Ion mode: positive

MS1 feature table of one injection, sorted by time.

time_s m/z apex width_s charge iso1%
227 117.937 9.1e0 3 - -
228 265.144 3.4e1 3 - -
228 924.035 2.1e1 3 - -
228 610.050 1.3e1 3 - -
228 666.016 5.1e0 3 - -
229 597.103 5.3e1 6 - -
229 924.552 2.7e1 4 - -
229 318.019 2.1e1 6 - -
229 1213.110 1.7e1 3 - -
229 908.593 8.1e0 2 - -
229 1795.175 3.2e1 4 - -
229 634.517 2.2e1 6 - -
229 601.069 1.8e1 5 - -
229 139.023 1.1e1 3 - -
229 1186.169 1.0e1 3 - -
229 318.530 6.4e0 3 - -
230 682.017 1.9e1 4 - -
230 317.523 8.1e0 4 - -
230 461.080 1.4e1 3 - -
230 159.960 6.1e0 5 - -
230 610.561 6.1e0 3 - -
231 407.139 2.0e1 4 - -
231 339.038 1.5e1 4 - -
231 727.141 2.2e1 3 - -
231 115.966 1.0e1 4 - -
232 117.937 5.7e0 5 - -
232 681.007 1.9e1 3 - -
233 141.963 3.8e1 6 - -
233 186.954 2.5e1 4 - -
233 114.972 7.1e0 4 - -
233 605.069 1.6e1 3 - -
234 600.065 2.9e1 4 - -
234 1167.166 2.6e1 3 - -
235 102.013 5.1e0 3 - -
235 715.971 4.5e0 4 - -
235 445.084 1.6e1 3 - -
235 151.106 9.1e0 3 - -
236 209.148 5.5e1 3 - -
236 139.019 1.0e1 3 - -
237 1243.191 4.9e1 2 - -
237 1277.107 2.1e1 3 - -
237 625.089 1.5e1 5 - -
237 332.522 8.1e0 3 - -
237 139.025 7.6e0 4 - -
237 349.120 1.2e1 5 - -
238 140.995 6.1e0 5 - -
239 100.515 7.5e0 7 - -
239 128.956 4.3e1 11 - -
239 112.961 1.3e1 5 - -
239 149.024 7.1e0 4 - -
240 111.522 5.1e0 7 - -
240 291.162 3.1e1 3 - -
240 112.021 1.5e1 7 - -
240 158.005 1.4e1 5 - -
240 102.022 7.1e0 6 - -
241 186.958 2.7e1 5 - -
241 596.109 2.6e1 3 - -
241 114.973 1.4e1 5 - -
242 236.935 8.1e0 5 - -
243 145.933 9.2e0 4 - -
243 652.759 2.5e1 3 - -
244 171.994 1.3e1 4 - -
244 102.095 9.1e0 7 - -
244 182.973 5.1e0 3 - -
245 618.511 3.3e1 2 - -
245 667.041 2.2e1 3 - -
245 1748.198 4.2e1 3 - -
245 445.082 3.0e1 3 - -
245 603.062 2.3e1 4 - -
245 617.028 9.1e0 4 - -
246 100.510 5.1e0 4 - -
246 570.023 1.6e1 3 - -
247 727.155 4.1e1 3 - -
247 293.050 3.2e1 4 - -
247 186.953 2.4e1 7 - -
247 479.017 1.9e1 3 - -
247 115.971 1.1e1 5 - -
247 182.978 8.1e0 3 - -
248 433.990 5.3e1 3 - -
248 169.973 6.1e0 4 - -
249 171.995 6.2e0 6 - -
250 548.108 4.6e1 5 - -
251 664.022 2.8e1 6 1 68
251 330.533 1.8e1 3 - -
251 569.129 1.7e1 3 - -
251 588.099 5.0e1 5 - -
251 618.026 4.9e1 3 - -
251 619.019 4.6e1 3 - -
251 625.087 4.6e1 4 - -
251 1183.110 4.1e1 3 - -
251 620.038 1.1e1 4 - -
252 112.021 1.0e1 6 - -
252 130.010 7.1e0 3 - -
252 111.020 2.5e1 5 - -
252 112.017 1.3e1 11 - -
253 100.513 5.6e0 4 - -
253 181.045 3.0e1 4 - -
253 114.970 1.3e1 5 - -
253 139.990 1.2e1 3 - -
253 159.964 1.0e1 9 - -
254 597.123 5.1e1 4 - -
254 581.106 1.1e1 4 - -
254 481.234 3.0e1 3 - -
254 102.095 7.9e0 8 - -
254 157.998 7.1e0 3 - -
256 117.938 8.1e0 5 - -
256 110.023 9.1e0 9 - -
257 158.004 1.3e1 5 - -
257 169.972 9.1e0 4 - -
258 1213.183 1.8e1 4 - -
259 536.187 2.1e1 5 - -
259 633.065 2.0e1 3 - -
259 325.020 1.9e1 2 - -
259 627.107 5.1e0 6 - -
260 143.040 1.0e1 5 - -
260 115.971 1.4e1 4 - -
261 111.987 1.4e1 5 - -
261 114.974 1.2e1 5 - -
261 611.120 2.9e1 4 - -
261 157.999 8.5e0 5 - -
262 236.928 5.1e0 6 - -
262 593.110 1.8e1 9 - -
262 579.134 1.5e1 3 - -
263 112.022 1.4e1 12 - -
263 141.961 3.9e1 25 - -
263 110.020 1.4e1 4 - -
264 115.968 1.3e1 4 - -
264 197.075 2.4e1 4 - -
264 526.238 7.1e0 5 - -
265 779.118 4.6e1 4 - -
265 337.035 2.2e1 4 - -
265 235.174 2.8e1 2 - -
265 773.124 1.2e1 4 - -
265 421.534 5.1e0 4 - -
266 840.044 3.9e1 3 - -
266 559.004 2.2e1 3 - -
266 841.042 4.5e1 5 - -
266 624.289 8.3e0 5 - -
267 648.106 5.3e1 3 - -
267 819.128 4.5e1 3 - -
268 139.020 1.2e1 6 - -
268 159.969 1.1e1 3 - -
268 612.109 8.1e0 7 - -
269 611.115 3.0e1 4 - -
269 580.120 1.6e1 4 - -
269 171.994 7.1e0 4 - -
270 182.974 1.0e1 5 - -
270 209.078 8.9e0 3 - -
270 117.965 5.1e0 4 - -
270 601.106 6.1e0 4 - -
271 145.928 7.7e0 3 - -
272 801.151 3.1e1 2 - -
272 802.143 1.4e1 2 - -
272 112.961 1.6e1 3 - -
272 114.970 8.1e0 5 - -
272 258.878 6.1e0 6 - -
273 625.139 4.7e1 4 - -
273 565.114 2.4e1 4 - -
273 569.258 1.9e1 3 - -
273 777.012 8.4e0 5 - -
273 587.097 6.1e0 3 - -
273 564.324 2.9e1 3 - -
273 159.963 1.2e1 5 - -
273 701.033 5.1e0 3 - -
274 100.510 8.1e0 6 - -
274 141.965 4.0e1 4 - -
275 139.024 1.2e1 2 - -
275 102.097 7.1e0 6 - -
276 112.021 1.5e1 5 - -
277 111.024 4.2e1 19 - -
277 809.119 1.7e1 3 - -
277 158.007 1.3e1 7 - -
278 378.070 2.0e1 3 - -
278 370.229 3.0e1 3 - -
278 356.203 1.6e1 2 - -
279 154.985 1.2e1 3 - -
279 577.102 2.2e1 5 - -
279 733.034 1.0e1 2 - -
280 691.098 3.7e1 3 - -
280 764.041 1.9e1 3 - -
281 102.097 7.1e0 5 - -
281 685.112 7.1e0 4 - -
281 130.008 5.1e0 6 - -
282 110.022 1.4e1 7 - -
282 112.022 1.0e1 5 - -
282 100.510 9.1e0 4 - -
283 128.954 5.1e1 11 - -
283 158.002 1.5e1 4 - -
283 165.058 1.1e1 5 - -
284 145.928 8.1e0 9 - -
284 115.967 9.3e0 5 - -
284 362.074 8.1e0 3 - -
284 114.969 7.6e0 5 - -
285 186.956 3.6e1 21 - -
286 655.134 2.0e1 4 - -
286 130.004 6.1e0 5 - -
286 111.022 4.3e1 24 - -
287 361.035 6.1e0 2 - -
287 111.989 1.5e1 7 - -
287 117.936 9.1e0 5 - -
